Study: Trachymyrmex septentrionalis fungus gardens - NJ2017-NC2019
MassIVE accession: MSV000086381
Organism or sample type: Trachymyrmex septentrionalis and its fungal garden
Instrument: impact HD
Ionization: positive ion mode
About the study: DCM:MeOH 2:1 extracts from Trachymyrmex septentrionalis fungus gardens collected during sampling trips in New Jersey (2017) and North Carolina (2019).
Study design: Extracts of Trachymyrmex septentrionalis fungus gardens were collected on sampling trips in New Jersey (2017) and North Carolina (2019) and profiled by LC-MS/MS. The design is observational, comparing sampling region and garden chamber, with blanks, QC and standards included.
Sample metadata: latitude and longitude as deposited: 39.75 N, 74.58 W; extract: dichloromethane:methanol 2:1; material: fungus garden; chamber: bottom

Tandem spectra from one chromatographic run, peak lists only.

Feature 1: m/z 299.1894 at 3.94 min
| ProductMz | I(rel) |
| :-: | :-: |
| 145.0784 | 999 |
| 253.1805 | 633 |
| 195.0986 | 473 |
| 197.1140 | 435 |
| 236.1408 | 384 |
| 183.0970 | 344 |
| 171.0966 | 315 |
| 157.0795 | 282 |
| 159.0952 | 276 |
| 131.0609 | 254 |

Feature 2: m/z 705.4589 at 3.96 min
| ProductMz | I(rel) |
| :-: | :-: |
| 271.1932 | 999 |
| 299.1897 | 907 |
| 289.2046 | 819 |
| 375.2070 | 710 |
| 317.2009 | 524 |
| 253.1812 | 317 |
| 335.2122 | 289 |
| 272.1965 | 239 |
| 300.1924 | 223 |
| 353.1644 | 192 |

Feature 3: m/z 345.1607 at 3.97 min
| ProductMz | I(rel) |
| :-: | :-: |
| 217.0696 | 999 |
| 243.0878 | 198 |
| 157.0797 | 166 |
| 177.0355 | 146 |
| 229.0704 | 140 |
| 253.1449 | 133 |
| 218.0735 | 131 |
| 299.1536 | 119 |
| 345.1609 | 102 |
| 155.0638 | 82 |

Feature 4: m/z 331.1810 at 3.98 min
| ProductMz | I(rel) |
| :-: | :-: |
| 203.0892 | 999 |
| 159.0591 | 255 |
| 331.1810 | 223 |
| 171.0602 | 166 |
| 145.0421 | 153 |
| 313.1695 | 145 |
| 215.0900 | 144 |
| 204.0927 | 113 |
| 267.1613 | 95 |
| 229.1071 | 83 |

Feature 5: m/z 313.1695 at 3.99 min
| ProductMz | I(rel) |
| :-: | :-: |
| 159.0591 | 999 |
| 185.0768 | 418 |
| 313.1692 | 335 |
| 211.0948 | 179 |
| 252.1371 | 148 |
| 145.0419 | 110 |
| 131.0609 | 106 |
| 197.0781 | 95 |
| 157.0797 | 92 |
| 160.0628 | 91 |

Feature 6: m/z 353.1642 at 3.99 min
| ProductMz | I(rel) |
| :-: | :-: |
| 353.1637 | 999 |
| 133.0771 | 166 |
| 159.0958 | 126 |
| 259.1917 | 117 |
| 287.1883 | 107 |
| 147.0932 | 104 |
| 199.1285 | 96 |
| 185.1140 | 90 |
| 269.1770 | 88 |
| 119.0596 | 84 |

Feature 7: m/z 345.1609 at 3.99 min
| ProductMz | I(rel) |
| :-: | :-: |
| 217.0695 | 999 |
| 177.0352 | 236 |
| 243.0867 | 235 |
| 157.0798 | 211 |
| 253.1438 | 170 |
| 229.0709 | 149 |
| 218.0730 | 136 |
| 203.0884 | 132 |
| 299.1536 | 125 |
| 143.0626 | 102 |

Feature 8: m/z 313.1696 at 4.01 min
| ProductMz | I(rel) |
| :-: | :-: |
| 159.0590 | 999 |
| 185.0770 | 388 |
| 313.1700 | 292 |
| 211.0946 | 198 |
| 252.1370 | 135 |
| 160.0629 | 128 |
| 131.0615 | 103 |
| 145.0418 | 97 |
| 197.0783 | 96 |
| 157.0794 | 78 |

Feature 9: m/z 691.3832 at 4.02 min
| ProductMz | I(rel) |
| :-: | :-: |
| 361.1907 | 999 |
| 362.1938 | 214 |
| 353.1642 | 138 |
| 351.2075 | 45 |
| 355.1765 | 44 |
| 275.1892 | 43 |
| 354.1690 | 42 |
| 363.1976 | 32 |

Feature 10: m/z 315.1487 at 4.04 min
| ProductMz | I(rel) |
| :-: | :-: |
| 187.0565 | 999 |
| 213.0743 | 229 |
| 199.0575 | 169 |
| 188.0602 | 110 |
| 171.0599 | 85 |
| 157.0432 | 82 |
| 315.1493 | 49 |
| 159.0591 | 48 |
| 269.1407 | 45 |
| 145.0423 | 44 |

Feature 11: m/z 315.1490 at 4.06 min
| ProductMz | I(rel) |
| :-: | :-: |
| 187.0566 | 999 |
| 213.0744 | 236 |
| 199.0575 | 163 |
| 188.0602 | 112 |
| 157.0432 | 89 |
| 171.0602 | 87 |
| 315.1486 | 62 |
| 145.0419 | 47 |
| 159.0588 | 43 |
| 269.1410 | 43 |

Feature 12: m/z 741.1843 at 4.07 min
| ProductMz | I(rel) |
| :-: | :-: |
| 147.0214 | 999 |
| 287.0436 | 257 |
| 148.0249 | 104 |
| 119.0231 | 52 |
| 165.0337 | 51 |
| 288.0480 | 43 |

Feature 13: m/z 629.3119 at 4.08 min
| ProductMz | I(rel) |
| :-: | :-: |
| 315.1489 | 999 |
| 187.0564 | 457 |
| 316.1524 | 218 |
| 269.1410 | 106 |
| 317.2010 | 79 |
| 188.0605 | 72 |

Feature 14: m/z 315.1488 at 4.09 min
| ProductMz | I(rel) |
| :-: | :-: |
| 187.0566 | 999 |
| 213.0744 | 268 |
| 199.0574 | 174 |
| 188.0602 | 118 |
| 157.0433 | 99 |
| 171.0600 | 93 |
| 315.1490 | 77 |
| 145.0419 | 50 |
| 159.0591 | 47 |
| 269.1409 | 45 |

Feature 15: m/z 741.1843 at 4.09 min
| ProductMz | I(rel) |
| :-: | :-: |
| 147.0214 | 999 |
| 287.0434 | 270 |
| 148.0248 | 107 |
| 119.0234 | 48 |
| 288.0467 | 40 |
| 165.0338 | 38 |

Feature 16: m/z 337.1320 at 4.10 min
| ProductMz | I(rel) |
| :-: | :-: |
| 159.0960 | 999 |
| 173.1120 | 831 |
| 107.0580 | 780 |
| 135.0931 | 779 |
| 119.0591 | 744 |
| 133.0766 | 706 |
| 147.0934 | 654 |
| 121.0755 | 644 |
| 161.1120 | 621 |
| 145.0788 | 605 |

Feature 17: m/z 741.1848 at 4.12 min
| ProductMz | I(rel) |
| :-: | :-: |
| 147.0214 | 999 |
| 287.0435 | 328 |
| 148.0249 | 105 |
| 119.0233 | 51 |
| 288.0463 | 46 |
| 165.0333 | 30 |

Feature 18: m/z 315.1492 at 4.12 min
| ProductMz | I(rel) |
| :-: | :-: |
| 300.0519 | 999 |
| 187.0562 | 238 |
| 299.0456 | 141 |
| 301.0552 | 138 |
| 272.0549 | 88 |
| 213.0756 | 64 |
| 199.0578 | 45 |
| 271.0470 | 39 |
| 197.1144 | 36 |
| 145.0771 | 36 |

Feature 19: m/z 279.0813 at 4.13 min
| ProductMz | I(rel) |
| :-: | :-: |
| 201.0293 | 999 |
| 279.0805 | 895 |
| 219.0404 | 786 |
| 202.0310 | 153 |
| 173.0315 | 114 |
| 220.0434 | 85 |

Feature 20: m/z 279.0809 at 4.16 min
| ProductMz | I(rel) |
| :-: | :-: |
| 201.0293 | 999 |
| 279.0827 | 833 |
| 219.0409 | 719 |
| 173.0347 | 124 |
| 220.0428 | 117 |
| 277.2010 | 63 |
| 147.0933 | 60 |
| 129.0453 | 59 |
| 159.0581 | 57 |
| 105.0415 | 52 |

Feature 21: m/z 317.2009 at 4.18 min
| ProductMz | I(rel) |
| :-: | :-: |
| 147.0577 | 999 |
| 149.0740 | 344 |
| 163.0905 | 190 |
| 317.2007 | 160 |
| 147.0946 | 137 |
| 187.0928 | 134 |
| 145.0777 | 126 |
| 131.0617 | 104 |
| 109.0735 | 96 |
| 300.0540 | 93 |

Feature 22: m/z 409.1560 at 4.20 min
| ProductMz | I(rel) |
| :-: | :-: |
| 409.1562 | 999 |
| 407.2338 | 160 |
| 145.0787 | 72 |
| 159.0949 | 58 |
| 135.0576 | 57 |
| 173.1104 | 56 |
| 131.0617 | 51 |
| 119.0585 | 45 |
| 171.0946 | 45 |
| 105.0436 | 44 |

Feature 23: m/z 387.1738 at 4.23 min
| ProductMz | I(rel) |
| :-: | :-: |
| 151.0532 | 999 |
| 177.0714 | 121 |
| 152.0573 | 108 |
| 146.0501 | 49 |
| 319.1249 | 46 |
| 320.1317 | 35 |
| 121.0394 | 31 |

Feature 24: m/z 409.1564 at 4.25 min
| ProductMz | I(rel) |
| :-: | :-: |
| 409.1561 | 999 |
| 407.2322 | 129 |
| 121.0756 | 104 |
| 407.1996 | 98 |
| 119.0607 | 90 |
| 135.0941 | 76 |
| 145.0785 | 70 |
| 118.0616 | 67 |
| 161.1101 | 67 |
| 137.0728 | 62 |

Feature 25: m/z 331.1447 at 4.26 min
| ProductMz | I(rel) |
| :-: | :-: |
| 203.0524 | 999 |
| 331.1440 | 422 |
| 229.0702 | 366 |
| 215.0540 | 193 |
| 243.1240 | 180 |
| 329.1661 | 141 |
| 204.0557 | 140 |
| 227.0905 | 115 |
| 201.0733 | 113 |
| 187.0567 | 110 |

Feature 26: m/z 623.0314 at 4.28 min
| ProductMz | I(rel) |
| :-: | :-: |
| 623.0321 | 999 |
| 540.0043 | 940 |
| 477.9850 | 370 |
| 558.0155 | 323 |
| 393.9651 | 244 |
| 455.9819 | 196 |
| 475.9904 | 192 |
| 415.9661 | 144 |
| 413.9709 | 143 |
| 541.0081 | 121 |

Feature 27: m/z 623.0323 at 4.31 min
| ProductMz | I(rel) |
| :-: | :-: |
| 540.0043 | 999 |
| 623.0316 | 976 |
| 477.9863 | 362 |
| 558.0163 | 334 |
| 393.9631 | 241 |
| 475.9911 | 222 |
| 455.9818 | 195 |
| 413.9707 | 154 |
| 415.9682 | 134 |
| 331.9436 | 105 |

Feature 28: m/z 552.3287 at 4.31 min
| ProductMz | I(rel) |
| :-: | :-: |
| 184.0543 | 999 |
| 104.0793 | 186 |
| 424.2057 | 140 |
| 185.0567 | 64 |
| 518.3184 | 59 |
| 124.9740 | 46 |
| 256.0804 | 46 |
| 312.1104 | 45 |
| 549.3007 | 32 |
| 299.1022 | 31 |

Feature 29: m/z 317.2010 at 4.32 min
| ProductMz | I(rel) |
| :-: | :-: |
| 149.0741 | 999 |
| 317.2014 | 590 |
| 271.1924 | 423 |
| 147.0938 | 407 |
| 159.0961 | 331 |
| 253.1802 | 313 |
| 121.0752 | 301 |
| 197.1128 | 297 |
| 131.0608 | 268 |
| 255.1968 | 267 |

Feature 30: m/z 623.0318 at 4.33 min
| ProductMz | I(rel) |
| :-: | :-: |
| 623.0323 | 999 |
| 540.0046 | 957 |
| 477.9856 | 330 |
| 558.0147 | 314 |
| 475.9900 | 203 |
| 393.9640 | 202 |
| 455.9830 | 189 |
| 415.9668 | 127 |
| 413.9719 | 123 |
| 331.9453 | 102 |

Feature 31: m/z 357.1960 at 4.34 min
| ProductMz | I(rel) |
| :-: | :-: |
| 357.1954 | 999 |
| 253.1823 | 161 |
| 211.1341 | 101 |
| 133.0774 | 76 |
| 95.0562 | 74 |
| 155.0642 | 67 |
| 135.0936 | 66 |
| 105.0414 | 66 |
| 315.1823 | 65 |
| 341.0590 | 64 |

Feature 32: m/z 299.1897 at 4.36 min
| ProductMz | I(rel) |
| :-: | :-: |
| 145.0783 | 999 |
| 299.1898 | 369 |
| 146.0822 | 111 |
| 197.1143 | 90 |
| 131.0609 | 79 |
| 169.0810 | 74 |
| 284.1648 | 74 |
| 147.0934 | 64 |
| 185.1134 | 39 |
| 130.0532 | 36 |

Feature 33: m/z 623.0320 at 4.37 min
| ProductMz | I(rel) |
| :-: | :-: |
| 623.0328 | 999 |
| 540.0043 | 910 |
| 477.9860 | 346 |
| 558.0140 | 308 |
| 393.9636 | 197 |
| 475.9898 | 190 |
| 455.9832 | 169 |
| 413.9716 | 137 |
| 415.9670 | 115 |
| 331.9446 | 105 |

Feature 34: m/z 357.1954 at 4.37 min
| ProductMz | I(rel) |
| :-: | :-: |
| 357.1950 | 999 |
| 145.0778 | 91 |
| 253.1817 | 81 |
| 133.0760 | 68 |
| 299.1870 | 60 |
| 119.0608 | 58 |
| 211.1309 | 53 |
| 149.0729 | 53 |
| 355.1759 | 49 |
| 155.0642 | 48 |

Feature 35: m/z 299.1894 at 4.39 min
| ProductMz | I(rel) |
| :-: | :-: |
| 145.0782 | 999 |
| 299.1895 | 293 |
| 131.0610 | 111 |
| 146.0823 | 91 |
| 197.1146 | 91 |
| 169.0807 | 72 |
| 284.1652 | 64 |
| 147.0939 | 60 |
| 119.0591 | 44 |
| 130.0532 | 41 |

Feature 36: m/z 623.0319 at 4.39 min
| ProductMz | I(rel) |
| :-: | :-: |
| 623.0317 | 999 |
| 540.0029 | 929 |
| 477.9856 | 339 |
| 558.0141 | 280 |
| 393.9637 | 181 |
| 475.9898 | 172 |
| 455.9834 | 150 |
| 413.9708 | 125 |
| 331.9444 | 106 |
| 415.9678 | 98 |

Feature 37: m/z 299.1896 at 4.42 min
| ProductMz | I(rel) |
| :-: | :-: |
| 145.0782 | 999 |
| 299.1897 | 277 |
| 131.0610 | 115 |
| 146.0821 | 94 |
| 197.1140 | 88 |
| 284.1642 | 68 |
| 169.0806 | 66 |
| 147.0936 | 58 |
| 130.0533 | 46 |
| 171.0965 | 46 |

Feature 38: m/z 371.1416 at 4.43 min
| ProductMz | I(rel) |
| :-: | :-: |
| 135.0199 | 999 |
| 151.0529 | 255 |
| 177.0719 | 176 |
| 136.0246 | 91 |
| 189.0719 | 64 |
| 149.0359 | 55 |
| 175.0188 | 49 |
| 146.0497 | 45 |
| 303.0928 | 42 |
| 304.0999 | 42 |

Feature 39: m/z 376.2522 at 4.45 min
| ProductMz | I(rel) |
| :-: | :-: |
| 376.2524 | 999 |
| 302.1758 | 286 |
| 292.1902 | 285 |
| 209.1112 | 185 |
| 293.1763 | 144 |
| 275.1631 | 92 |
| 218.1135 | 79 |
| 303.1790 | 44 |
| 294.1793 | 42 |
| 125.0458 | 41 |

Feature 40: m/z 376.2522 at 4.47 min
| ProductMz | I(rel) |
| :-: | :-: |
| 376.2527 | 999 |
| 302.1752 | 338 |
| 292.1913 | 289 |
| 209.1108 | 226 |
| 293.1750 | 165 |
| 218.1126 | 104 |
| 275.1642 | 102 |
| 303.1762 | 73 |
| 208.1281 | 61 |
| 358.2426 | 35 |

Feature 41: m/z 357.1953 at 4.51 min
| ProductMz | I(rel) |
| :-: | :-: |
| 357.1950 | 999 |
| 145.0765 | 93 |
| 355.1776 | 63 |
| 109.0384 | 62 |
| 151.0517 | 61 |
| 343.1968 | 56 |
| 173.1120 | 52 |
| 156.0680 | 50 |
| 159.0921 | 45 |
| 129.0471 | 43 |

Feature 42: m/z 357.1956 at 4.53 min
| ProductMz | I(rel) |
| :-: | :-: |
| 357.1959 | 999 |
| 143.0620 | 125 |
| 133.0791 | 64 |
| 171.0961 | 60 |
| 109.0728 | 58 |
| 223.1308 | 57 |
| 159.0938 | 56 |
| 161.0755 | 55 |
| 81.0375 | 54 |
| 107.0568 | 50 |

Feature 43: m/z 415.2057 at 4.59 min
| ProductMz | I(rel) |
| :-: | :-: |
| 119.0599 | 999 |
| 135.0560 | 136 |
| 120.0623 | 113 |
| 107.0580 | 89 |
| 91.0252 | 48 |
| 413.2220 | 35 |

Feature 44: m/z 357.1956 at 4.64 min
| ProductMz | I(rel) |
| :-: | :-: |
| 357.1952 | 999 |
| 131.0612 | 126 |
| 145.0773 | 114 |
| 93.0433 | 57 |
| 76.9739 | 57 |
| 91.0268 | 54 |
| 95.0554 | 54 |
| 121.0758 | 54 |
| 159.0968 | 48 |
| 137.0341 | 47 |

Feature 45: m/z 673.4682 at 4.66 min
| ProductMz | I(rel) |
| :-: | :-: |
| 291.2204 | 999 |
| 301.2052 | 869 |
| 319.2167 | 492 |
| 337.2281 | 473 |
| 273.2090 | 299 |
| 292.2243 | 221 |
| 302.2087 | 201 |
| 320.2200 | 125 |
| 338.2310 | 119 |
| 149.1099 | 92 |

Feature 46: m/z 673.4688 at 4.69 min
| ProductMz | I(rel) |
| :-: | :-: |
| 291.2202 | 999 |
| 301.2054 | 863 |
| 337.2283 | 478 |
| 319.2169 | 468 |
| 273.2090 | 293 |
| 302.2090 | 214 |
| 292.2237 | 209 |
| 338.2309 | 126 |
| 320.2202 | 119 |
| 135.0926 | 97 |

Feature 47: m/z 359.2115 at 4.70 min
| ProductMz | I(rel) |
| :-: | :-: |
| 329.0562 | 999 |
| 330.0599 | 179 |
| 344.0808 | 139 |
| 301.0588 | 115 |
| 326.0673 | 81 |
| 349.1958 | 70 |
| 343.0724 | 62 |
| 315.0745 | 55 |
| 121.0032 | 54 |
| 350.2023 | 33 |

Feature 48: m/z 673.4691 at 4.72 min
| ProductMz | I(rel) |
| :-: | :-: |
| 291.2206 | 999 |
| 301.2053 | 897 |
| 319.2181 | 504 |
| 337.2288 | 415 |
| 273.2096 | 268 |
| 302.2079 | 242 |
| 292.2253 | 220 |
| 671.3683 | 145 |
| 135.0928 | 134 |
| 338.2323 | 108 |

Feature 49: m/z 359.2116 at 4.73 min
| ProductMz | I(rel) |
| :-: | :-: |
| 329.0566 | 999 |
| 330.0600 | 188 |
| 344.0799 | 172 |
| 301.0589 | 142 |
| 326.0699 | 72 |
| 315.0749 | 63 |
| 343.0740 | 58 |
| 121.0018 | 47 |
| 327.0751 | 36 |
| 331.0609 | 33 |

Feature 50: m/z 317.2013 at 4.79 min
| ProductMz | I(rel) |
| :-: | :-: |
| 149.0733 | 999 |
| 317.2001 | 971 |
| 253.1813 | 588 |
| 271.1911 | 509 |
| 225.0259 | 361 |
| 159.0960 | 318 |
| 163.0905 | 298 |
| 197.1154 | 286 |
| 133.0771 | 275 |
| 215.1259 | 274 |

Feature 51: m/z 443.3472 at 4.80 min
| ProductMz | I(rel) |
| :-: | :-: |
| 399.3195 | 999 |
| 175.0918 | 570 |
| 443.3459 | 484 |
| 133.0769 | 456 |
| 191.0883 | 453 |
| 285.1718 | 451 |
| 95.0563 | 390 |
| 287.1902 | 379 |
| 381.3088 | 370 |
| 400.3228 | 370 |

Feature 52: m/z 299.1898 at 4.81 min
| ProductMz | I(rel) |
| :-: | :-: |
| 253.1811 | 999 |
| 211.1306 | 815 |
| 155.0638 | 718 |
| 197.1141 | 520 |
| 133.0775 | 506 |
| 159.0958 | 447 |
| 173.1120 | 322 |
| 169.0809 | 314 |
| 183.0973 | 312 |
| 131.0598 | 238 |

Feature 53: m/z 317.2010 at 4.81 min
| ProductMz | I(rel) |
| :-: | :-: |
| 317.2017 | 999 |
| 149.0737 | 944 |
| 271.1924 | 524 |
| 225.0271 | 483 |
| 163.0913 | 359 |
| 159.0956 | 341 |
| 147.0938 | 257 |
| 253.1794 | 252 |
| 211.1310 | 247 |
| 133.0767 | 243 |

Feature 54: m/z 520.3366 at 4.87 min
| ProductMz | I(rel) |
| :-: | :-: |
| 184.0540 | 999 |
| 104.0792 | 170 |
| 520.3308 | 127 |
| 124.9748 | 55 |
| 185.0582 | 53 |
| 86.0653 | 42 |
| 93.0403 | 37 |
| 518.3179 | 34 |

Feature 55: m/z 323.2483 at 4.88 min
| ProductMz | I(rel) |
| :-: | :-: |
| 149.1101 | 999 |
| 135.0927 | 760 |
| 121.0753 | 642 |
| 277.2404 | 492 |
| 109.0739 | 359 |
| 95.0563 | 357 |
| 163.1269 | 338 |
| 107.0586 | 307 |
| 93.0412 | 207 |
| 123.0919 | 205 |

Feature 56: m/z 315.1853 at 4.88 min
| ProductMz | I(rel) |
| :-: | :-: |
| 187.0930 | 999 |
| 213.1103 | 171 |
| 199.0939 | 139 |
| 171.0602 | 134 |
| 315.1852 | 121 |
| 188.0965 | 116 |
| 147.0578 | 88 |
| 145.0418 | 80 |
| 227.1276 | 78 |
| 157.0434 | 69 |

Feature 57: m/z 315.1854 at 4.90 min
| ProductMz | I(rel) |
| :-: | :-: |
| 187.0927 | 999 |
| 199.0940 | 163 |
| 171.0600 | 144 |
| 213.1107 | 142 |
| 188.0965 | 125 |
| 315.1850 | 118 |
| 147.0581 | 88 |
| 145.0418 | 78 |
| 157.0434 | 77 |
| 227.1275 | 77 |

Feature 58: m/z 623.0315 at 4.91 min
| ProductMz | I(rel) |
| :-: | :-: |
| 623.0310 | 999 |
| 540.0035 | 912 |
| 477.9852 | 309 |
| 558.0144 | 291 |
| 393.9651 | 204 |
| 475.9891 | 170 |
| 455.9821 | 164 |
| 413.9701 | 126 |
| 415.9668 | 116 |
| 541.0071 | 93 |

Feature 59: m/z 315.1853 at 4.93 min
| ProductMz | I(rel) |
| :-: | :-: |
| 187.0930 | 999 |
| 213.1109 | 168 |
| 199.0944 | 161 |
| 171.0601 | 149 |
| 315.1854 | 109 |
| 188.0959 | 108 |
| 145.0424 | 88 |
| 147.0579 | 84 |
| 227.1268 | 70 |
| 209.1152 | 67 |

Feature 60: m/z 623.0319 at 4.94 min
| ProductMz | I(rel) |
| :-: | :-: |
| 623.0322 | 999 |
| 540.0044 | 867 |
| 477.9861 | 367 |
| 558.0151 | 252 |
| 475.9908 | 199 |
| 393.9635 | 182 |
| 455.9842 | 175 |
| 413.9701 | 120 |
| 415.9670 | 117 |
| 331.9445 | 88 |

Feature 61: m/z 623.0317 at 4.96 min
| ProductMz | I(rel) |
| :-: | :-: |
| 623.0322 | 999 |
| 540.0049 | 918 |
| 477.9862 | 352 |
| 558.0161 | 276 |
| 393.9636 | 225 |
| 475.9902 | 206 |
| 455.9824 | 151 |
| 413.9710 | 136 |
| 331.9434 | 124 |
| 415.9651 | 123 |

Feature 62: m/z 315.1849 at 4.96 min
| ProductMz | I(rel) |
| :-: | :-: |
| 187.0939 | 999 |
| 149.0744 | 549 |
| 109.0748 | 407 |
| 271.1931 | 392 |
| 147.0579 | 344 |
| 213.1120 | 204 |
| 171.0588 | 174 |
| 145.0773 | 159 |
| 199.0959 | 159 |
| 253.1820 | 152 |

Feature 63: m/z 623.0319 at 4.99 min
| ProductMz | I(rel) |
| :-: | :-: |
| 623.0309 | 999 |
| 540.0042 | 944 |
| 477.9855 | 366 |
| 558.0155 | 320 |
| 393.9639 | 258 |
| 455.9839 | 210 |
| 475.9903 | 197 |
| 415.9649 | 136 |
| 413.9711 | 135 |
| 351.9517 | 101 |

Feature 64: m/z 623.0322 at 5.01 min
| ProductMz | I(rel) |
| :-: | :-: |
| 623.0323 | 999 |
| 540.0036 | 989 |
| 477.9860 | 348 |
| 558.0161 | 304 |
| 393.9638 | 246 |
| 475.9912 | 216 |
| 455.9831 | 167 |
| 413.9698 | 148 |
| 415.9670 | 147 |
| 331.9440 | 121 |

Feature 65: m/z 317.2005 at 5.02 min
| ProductMz | I(rel) |
| :-: | :-: |
| 149.0730 | 999 |
| 317.1997 | 344 |
| 147.0567 | 208 |
| 187.0930 | 152 |
| 109.0741 | 151 |
| 271.1910 | 126 |
| 150.0767 | 125 |
| 121.0392 | 122 |
| 147.0942 | 117 |
| 107.0224 | 116 |

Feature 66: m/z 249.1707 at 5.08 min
| ProductMz | I(rel) |
| :-: | :-: |
| 193.1036 | 999 |
| 249.1707 | 411 |
| 137.0361 | 387 |
| 124.0616 | 141 |
| 194.1080 | 112 |
| 133.0405 | 78 |
| 148.0662 | 51 |
| 125.0657 | 41 |
| 95.0205 | 41 |
| 107.0589 | 39 |

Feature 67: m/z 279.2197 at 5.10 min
| ProductMz | I(rel) |
| :-: | :-: |
| 81.0390 | 999 |
| 95.0566 | 967 |
| 93.0407 | 348 |
| 67.0217 | 343 |
| 109.0734 | 330 |
| 79.0224 | 296 |
| 107.0574 | 280 |
| 135.0942 | 226 |
| 121.0752 | 210 |
| 91.0245 | 208 |

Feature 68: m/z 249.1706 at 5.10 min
| ProductMz | I(rel) |
| :-: | :-: |
| 193.1032 | 999 |
| 249.1696 | 289 |
| 137.0357 | 263 |
| 124.0599 | 140 |
| 194.1087 | 125 |
| 175.0925 | 106 |
| 177.0694 | 52 |
| 148.0625 | 51 |
| 138.0372 | 42 |
| 201.1442 | 32 |

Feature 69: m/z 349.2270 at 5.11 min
| ProductMz | I(rel) |
| :-: | :-: |
| 147.0213 | 999 |
| 349.2250 | 278 |
| 119.0245 | 171 |
| 148.0262 | 84 |
| 91.0242 | 47 |
| 133.0765 | 43 |
| 221.0999 | 33 |
| 131.0645 | 30 |

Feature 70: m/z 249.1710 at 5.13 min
| ProductMz | I(rel) |
| :-: | :-: |
| 193.1039 | 999 |
| 124.0618 | 458 |
| 137.0358 | 314 |
| 249.1713 | 226 |
| 194.1065 | 126 |
| 119.0568 | 83 |
| 95.0558 | 48 |

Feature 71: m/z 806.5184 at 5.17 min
| ProductMz | I(rel) |
| :-: | :-: |
| 806.5180 | 999 |
| 335.2093 | 95 |
| 184.0525 | 91 |
| 207.0823 | 82 |
| 317.1965 | 47 |
| 349.2237 | 33 |
| 483.3053 | 31 |
| 247.1170 | 30 |
| 804.4929 | 29 |
| 803.4856 | 26 |

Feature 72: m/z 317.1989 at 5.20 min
| ProductMz | I(rel) |
| :-: | :-: |
| 317.1996 | 999 |
| 225.1415 | 335 |
| 105.0416 | 300 |
| 147.0932 | 265 |
| 149.0757 | 259 |
| 133.0772 | 250 |
| 159.0951 | 190 |
| 147.0597 | 164 |
| 187.0943 | 135 |
| 255.2021 | 129 |

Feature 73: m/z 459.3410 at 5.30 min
| ProductMz | I(rel) |
| :-: | :-: |
| 457.3630 | 999 |
| 459.3431 | 537 |
| 439.3154 | 340 |
| 147.0929 | 227 |
| 107.0593 | 224 |
| 95.0561 | 209 |
| 439.3485 | 207 |
| 189.1442 | 205 |
| 175.1279 | 195 |
| 135.0926 | 181 |

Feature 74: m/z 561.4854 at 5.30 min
| ProductMz | I(rel) |
| :-: | :-: |
| 561.4865 | 999 |
| 428.3345 | 242 |
| 559.3309 | 230 |
| 307.2586 | 175 |
| 81.0390 | 150 |
| 135.0916 | 129 |
| 321.2693 | 122 |
| 195.1194 | 116 |
| 235.1515 | 116 |
| 429.3318 | 116 |

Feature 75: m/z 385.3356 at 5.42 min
| ProductMz | I(rel) |
| :-: | :-: |
| 268.2874 | 999 |
| 310.3000 | 806 |
| 292.2872 | 301 |
| 311.2993 | 263 |
| 385.3370 | 243 |
| 95.0565 | 178 |
| 83.0539 | 165 |
| 269.2899 | 150 |
| 97.0731 | 143 |
| 109.0746 | 143 |

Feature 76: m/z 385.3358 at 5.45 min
| ProductMz | I(rel) |
| :-: | :-: |
| 268.2872 | 999 |
| 310.2997 | 527 |
| 292.2876 | 307 |
| 311.2993 | 264 |
| 269.2911 | 189 |
| 385.3350 | 162 |
| 95.0563 | 125 |
| 149.1100 | 109 |
| 97.0362 | 106 |
| 109.0737 | 105 |

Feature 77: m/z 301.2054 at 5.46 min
| ProductMz | I(rel) |
| :-: | :-: |
| 133.0774 | 999 |
| 131.0612 | 331 |
| 173.1120 | 283 |
| 159.0949 | 233 |
| 117.0439 | 194 |
| 185.1138 | 142 |
| 143.0626 | 112 |
| 105.0424 | 104 |
| 147.0932 | 97 |
| 145.0772 | 91 |

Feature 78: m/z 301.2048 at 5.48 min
| ProductMz | I(rel) |
| :-: | :-: |
| 133.0766 | 999 |
| 131.0613 | 421 |
| 159.0952 | 374 |
| 173.1132 | 355 |
| 117.0437 | 191 |
| 147.0936 | 146 |
| 143.0628 | 138 |
| 145.0784 | 137 |
| 105.0408 | 129 |
| 185.1137 | 129 |

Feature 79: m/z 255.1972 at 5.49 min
| ProductMz | I(rel) |
| :-: | :-: |
| 173.1124 | 999 |
| 131.0613 | 981 |
| 185.1132 | 730 |
| 143.0629 | 516 |
| 174.1157 | 200 |
| 171.0980 | 131 |
| 117.0435 | 122 |
| 129.0459 | 101 |
| 144.0644 | 70 |
| 157.0808 | 68 |

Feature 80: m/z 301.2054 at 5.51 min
| ProductMz | I(rel) |
| :-: | :-: |
| 133.0771 | 999 |
| 131.0599 | 345 |
| 159.0955 | 308 |
| 173.1128 | 291 |
| 117.0427 | 284 |
| 145.0788 | 272 |
| 105.0405 | 202 |
| 109.0731 | 174 |
| 157.0785 | 157 |
| 255.1975 | 119 |

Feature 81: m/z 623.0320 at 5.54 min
| ProductMz | I(rel) |
| :-: | :-: |
| 623.0328 | 999 |
| 540.0041 | 939 |
| 477.9854 | 345 |
| 558.0164 | 273 |
| 393.9641 | 187 |
| 475.9900 | 179 |
| 455.9825 | 161 |
| 415.9673 | 113 |
| 413.9713 | 103 |
| 331.9438 | 96 |

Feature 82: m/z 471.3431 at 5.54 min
| ProductMz | I(rel) |
| :-: | :-: |
| 189.1450 | 999 |
| 175.1284 | 954 |
| 468.3132 | 833 |
| 468.3450 | 550 |
| 191.1613 | 514 |
| 469.3208 | 507 |
| 119.0592 | 501 |
| 177.1440 | 437 |
| 135.0945 | 423 |
| 105.0416 | 419 |

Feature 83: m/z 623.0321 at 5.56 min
| ProductMz | I(rel) |
| :-: | :-: |
| 623.0318 | 999 |
| 540.0045 | 876 |
| 477.9868 | 310 |
| 558.0159 | 294 |
| 475.9919 | 196 |
| 393.9638 | 195 |
| 455.9836 | 172 |
| 413.9723 | 145 |
| 415.9668 | 134 |
| 331.9450 | 97 |

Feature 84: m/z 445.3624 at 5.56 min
| ProductMz | I(rel) |
| :-: | :-: |
| 445.3630 | 999 |
| 427.3545 | 504 |
| 428.4214 | 399 |
| 287.1885 | 317 |
| 409.3398 | 295 |
| 159.0955 | 291 |
| 109.0747 | 284 |
| 147.0942 | 282 |
| 135.0936 | 271 |
| 443.3408 | 261 |

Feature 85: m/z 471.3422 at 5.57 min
| ProductMz | I(rel) |
| :-: | :-: |
| 119.0596 | 999 |
| 175.1291 | 853 |
| 235.1544 | 851 |
| 468.3505 | 831 |
| 105.0424 | 788 |
| 189.1445 | 726 |
| 177.1445 | 662 |
| 468.3097 | 564 |
| 191.1611 | 525 |
| 109.0739 | 523 |

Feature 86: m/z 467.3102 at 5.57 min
| ProductMz | I(rel) |
| :-: | :-: |
| 467.3118 | 999 |
| 465.2927 | 512 |
| 133.0762 | 170 |
| 107.0574 | 137 |
| 135.0933 | 130 |
| 189.1460 | 129 |
| 215.1637 | 122 |
| 119.0584 | 120 |
| 184.0531 | 99 |
| 235.1559 | 89 |

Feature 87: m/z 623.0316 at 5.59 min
| ProductMz | I(rel) |
| :-: | :-: |
| 540.0041 | 999 |
| 623.0319 | 989 |
| 477.9861 | 386 |
| 558.0145 | 311 |
| 393.9644 | 238 |
| 475.9892 | 193 |
| 455.9826 | 177 |
| 415.9666 | 147 |
| 413.9703 | 134 |
| 331.9449 | 128 |

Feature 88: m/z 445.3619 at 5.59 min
| ProductMz | I(rel) |
| :-: | :-: |
| 445.3635 | 999 |
| 428.4185 | 578 |
| 427.3545 | 332 |
| 443.3352 | 292 |
| 147.0936 | 290 |
| 269.1779 | 272 |
| 175.0924 | 262 |
| 409.3400 | 262 |
| 191.0893 | 232 |
| 109.0738 | 229 |

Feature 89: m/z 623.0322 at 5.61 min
| ProductMz | I(rel) |
| :-: | :-: |
| 623.0314 | 999 |
| 540.0039 | 936 |
| 477.9862 | 352 |
| 558.0148 | 307 |
| 475.9899 | 214 |
| 455.9833 | 206 |
| 393.9641 | 179 |
| 415.9650 | 156 |
| 413.9704 | 139 |
| 541.0071 | 106 |

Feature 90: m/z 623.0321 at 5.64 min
| ProductMz | I(rel) |
| :-: | :-: |
| 623.0317 | 999 |
| 540.0042 | 909 |
| 477.9866 | 365 |
| 558.0146 | 323 |
| 475.9910 | 216 |
| 393.9644 | 208 |
| 455.9833 | 176 |
| 415.9677 | 150 |
| 413.9725 | 148 |
| 331.9455 | 106 |

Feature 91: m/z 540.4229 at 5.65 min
| ProductMz | I(rel) |
| :-: | :-: |
| 340.3129 | 999 |
| 283.2502 | 366 |
| 341.3164 | 246 |
| 540.4212 | 212 |
| 123.0912 | 139 |
| 284.2528 | 71 |
| 102.0631 | 48 |
| 366.3229 | 42 |
| 135.0921 | 41 |
| 256.2526 | 40 |

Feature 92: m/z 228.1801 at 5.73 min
| ProductMz | I(rel) |
| :-: | :-: |
| 95.0565 | 999 |
| 109.0735 | 535 |
| 81.0389 | 287 |
| 67.0222 | 182 |
| 119.0621 | 124 |
| 93.0391 | 116 |
| 105.0422 | 106 |
| 175.1274 | 105 |
| 133.0772 | 105 |
| 91.0248 | 93 |

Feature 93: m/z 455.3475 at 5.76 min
| ProductMz | I(rel) |
| :-: | :-: |
| 203.1612 | 999 |
| 201.1453 | 772 |
| 189.1445 | 765 |
| 133.0768 | 557 |
| 147.0943 | 554 |
| 135.0932 | 382 |
| 161.1112 | 361 |
| 175.1288 | 325 |
| 107.0585 | 292 |
| 163.1265 | 273 |

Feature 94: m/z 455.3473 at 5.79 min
| ProductMz | I(rel) |
| :-: | :-: |
| 203.1614 | 999 |
| 201.1465 | 684 |
| 189.1455 | 666 |
| 133.0769 | 653 |
| 147.0948 | 618 |
| 119.0597 | 436 |
| 161.1099 | 412 |
| 163.1264 | 358 |
| 187.1287 | 339 |
| 135.0933 | 335 |

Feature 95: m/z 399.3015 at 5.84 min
| ProductMz | I(rel) |
| :-: | :-: |
| 399.3010 | 999 |
| 311.2868 | 127 |
| 105.0426 | 125 |
| 97.0730 | 118 |
| 107.0609 | 115 |
| 135.0913 | 114 |
| 121.0748 | 89 |
| 184.0549 | 89 |
| 83.0537 | 72 |
| 397.3577 | 60 |

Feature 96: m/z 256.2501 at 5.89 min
| ProductMz | I(rel) |
| :-: | :-: |
| 256.2500 | 999 |
| 88.0457 | 125 |
| 102.0633 | 110 |
| 130.0991 | 49 |
| 116.0801 | 49 |
| 144.1139 | 20 |
| 172.1489 | 19 |

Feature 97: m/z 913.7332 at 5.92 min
| ProductMz | I(rel) |
| :-: | :-: |
| 439.3524 | 999 |
| 411.3570 | 965 |
| 191.1614 | 902 |
| 249.1704 | 427 |
| 440.3563 | 357 |
| 412.3599 | 353 |
| 203.1631 | 340 |
| 393.3463 | 167 |
| 192.1644 | 160 |
| 205.1776 | 149 |

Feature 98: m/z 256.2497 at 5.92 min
| ProductMz | I(rel) |
| :-: | :-: |
| 256.2502 | 999 |
| 88.0464 | 130 |
| 102.0641 | 97 |
| 116.0806 | 58 |
| 144.1190 | 50 |
| 130.1002 | 48 |
| 131.0601 | 26 |
| 158.1324 | 26 |
| 83.0546 | 24 |

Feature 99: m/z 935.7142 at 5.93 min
| ProductMz | I(rel) |
| :-: | :-: |
| 479.3447 | 999 |
| 480.3488 | 304 |
| 481.2889 | 222 |
| 481.3479 | 55 |
| 497.3576 | 53 |
| 482.2903 | 47 |
| 933.5888 | 31 |

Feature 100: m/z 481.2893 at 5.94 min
| ProductMz | I(rel) |
| :-: | :-: |
| 481.2895 | 999 |
| 355.2147 | 491 |
| 356.2192 | 116 |
| 479.3093 | 36 |
| 373.2261 | 23 |
| 168.0451 | 18 |
| 463.2864 | 16 |

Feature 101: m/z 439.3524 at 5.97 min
| ProductMz | I(rel) |
| :-: | :-: |
| 203.1616 | 999 |
| 191.1610 | 572 |
| 189.1449 | 362 |
| 205.1778 | 217 |
| 135.0936 | 206 |
| 119.0595 | 198 |
| 121.0753 | 190 |
| 204.1648 | 182 |
| 147.0946 | 182 |
| 149.1098 | 180 |

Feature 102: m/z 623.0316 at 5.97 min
| ProductMz | I(rel) |
| :-: | :-: |
| 623.0315 | 999 |
| 540.0044 | 848 |
| 477.9856 | 340 |
| 558.0156 | 245 |
| 475.9912 | 189 |
| 455.9827 | 175 |
| 393.9645 | 175 |
| 541.0073 | 109 |
| 415.9668 | 106 |
| 413.9705 | 102 |

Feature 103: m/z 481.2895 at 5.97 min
| ProductMz | I(rel) |
| :-: | :-: |
| 481.2892 | 999 |
| 355.2160 | 509 |
| 356.2197 | 119 |
| 168.0439 | 47 |
| 479.3395 | 39 |
| 140.0474 | 26 |
| 109.0744 | 22 |
| 153.0673 | 21 |
| 357.2232 | 20 |
| 373.2275 | 16 |

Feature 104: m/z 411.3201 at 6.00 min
| ProductMz | I(rel) |
| :-: | :-: |
| 157.0807 | 999 |
| 251.1665 | 781 |
| 145.0785 | 743 |
| 269.1781 | 728 |
| 131.0610 | 724 |
| 119.0586 | 600 |
| 105.0437 | 594 |
| 393.3110 | 589 |
| 175.0916 | 563 |
| 107.0591 | 544 |

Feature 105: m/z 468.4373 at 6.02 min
| ProductMz | I(rel) |
| :-: | :-: |
| 368.3448 | 999 |
| 311.2837 | 629 |
| 468.4376 | 629 |
| 369.3481 | 345 |
| 312.2875 | 183 |
| 102.0636 | 161 |
| 328.3113 | 137 |
| 465.3300 | 48 |
| 123.0905 | 48 |
| 370.3528 | 48 |

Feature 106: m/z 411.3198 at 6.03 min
| ProductMz | I(rel) |
| :-: | :-: |
| 157.0796 | 999 |
| 159.0966 | 823 |
| 393.3088 | 761 |
| 213.1459 | 752 |
| 119.0594 | 738 |
| 131.0600 | 727 |
| 121.0743 | 721 |
| 145.0798 | 719 |
| 171.0953 | 709 |
| 185.1135 | 698 |

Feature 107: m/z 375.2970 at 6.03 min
| ProductMz | I(rel) |
| :-: | :-: |
| 375.2968 | 999 |
| 249.1499 | 627 |
| 250.1572 | 449 |
| 235.1329 | 303 |
| 223.1320 | 130 |
| 234.1229 | 110 |
| 157.0786 | 108 |
| 209.1152 | 107 |
| 251.1637 | 98 |
| 195.0988 | 97 |

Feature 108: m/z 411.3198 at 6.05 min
| ProductMz | I(rel) |
| :-: | :-: |
| 119.0592 | 999 |
| 157.0785 | 943 |
| 145.0780 | 941 |
| 147.0939 | 929 |
| 211.1310 | 880 |
| 269.1767 | 842 |
| 95.0567 | 746 |
| 411.3198 | 736 |
| 159.0964 | 716 |
| 133.0772 | 642 |

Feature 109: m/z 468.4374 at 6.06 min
| ProductMz | I(rel) |
| :-: | :-: |
| 368.3451 | 999 |
| 311.2843 | 591 |
| 468.4371 | 453 |
| 369.3478 | 223 |
| 328.3120 | 152 |
| 312.2891 | 151 |
| 102.0628 | 82 |
| 123.0918 | 69 |
| 329.3137 | 44 |

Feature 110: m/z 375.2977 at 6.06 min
| ProductMz | I(rel) |
| :-: | :-: |
| 375.2958 | 999 |
| 249.1504 | 482 |
| 250.1565 | 370 |
| 235.1347 | 181 |
| 157.0796 | 114 |
| 251.1623 | 100 |
| 223.1327 | 83 |
| 209.1160 | 79 |
| 195.0986 | 68 |
| 234.1302 | 43 |

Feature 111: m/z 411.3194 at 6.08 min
| ProductMz | I(rel) |
| :-: | :-: |
| 199.1295 | 999 |
| 95.0560 | 912 |
| 133.0777 | 822 |
| 157.0789 | 767 |
| 159.0950 | 749 |
| 269.1785 | 725 |
| 131.0609 | 707 |
| 393.3073 | 707 |
| 121.0751 | 601 |
| 147.0953 | 584 |

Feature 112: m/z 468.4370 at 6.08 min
| ProductMz | I(rel) |
| :-: | :-: |
| 368.3444 | 999 |
| 311.2837 | 714 |
| 468.4367 | 503 |
| 369.3485 | 281 |
| 102.0633 | 155 |
| 312.2853 | 148 |
| 328.3122 | 124 |
| 123.0916 | 66 |
| 412.3713 | 39 |
| 329.3131 | 39 |

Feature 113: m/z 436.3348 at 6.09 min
| ProductMz | I(rel) |
| :-: | :-: |
| 436.3344 | 999 |
| 189.1430 | 78 |
| 203.1625 | 63 |
| 280.1760 | 56 |
| 135.0931 | 51 |
| 215.1618 | 48 |
| 163.1295 | 42 |
| 107.0599 | 40 |
| 145.0796 | 40 |
| 109.0754 | 38 |

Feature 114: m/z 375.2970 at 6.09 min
| ProductMz | I(rel) |
| :-: | :-: |
| 375.2953 | 999 |
| 249.1498 | 442 |
| 250.1553 | 412 |
| 209.1120 | 146 |
| 225.1506 | 125 |
| 251.1606 | 112 |
| 157.0782 | 105 |
| 235.1315 | 102 |
| 220.1146 | 77 |
| 373.2525 | 74 |

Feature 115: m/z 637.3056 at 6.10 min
| ProductMz | I(rel) |
| :-: | :-: |
| 581.2405 | 999 |
| 525.1795 | 407 |
| 337.0150 | 402 |
| 393.0803 | 399 |
| 582.2448 | 333 |
| 637.3039 | 277 |
| 526.1796 | 152 |
| 147.0942 | 96 |
| 469.1140 | 94 |
| 583.2484 | 74 |

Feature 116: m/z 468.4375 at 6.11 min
| ProductMz | I(rel) |
| :-: | :-: |
| 368.3450 | 999 |
| 311.2845 | 570 |
| 468.4368 | 539 |
| 369.3466 | 301 |
| 312.2891 | 182 |
| 102.0630 | 156 |
| 328.3119 | 143 |
| 123.0926 | 54 |
| 370.3493 | 54 |
| 329.3134 | 43 |

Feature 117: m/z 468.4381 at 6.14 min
| ProductMz | I(rel) |
| :-: | :-: |
| 368.3455 | 999 |
| 311.2856 | 639 |
| 468.4374 | 572 |
| 369.3470 | 297 |
| 102.0621 | 145 |
| 312.2894 | 134 |
| 328.3119 | 116 |
| 95.0576 | 60 |
| 121.0758 | 58 |
| 109.0733 | 54 |

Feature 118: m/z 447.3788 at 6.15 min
| ProductMz | I(rel) |
| :-: | :-: |
| 428.4181 | 999 |
| 429.4225 | 203 |
| 123.0914 | 150 |
| 444.4123 | 150 |
| 157.0781 | 139 |
| 159.0940 | 129 |
| 135.0910 | 110 |
| 393.3448 | 97 |
| 412.3607 | 95 |
| 93.0403 | 94 |
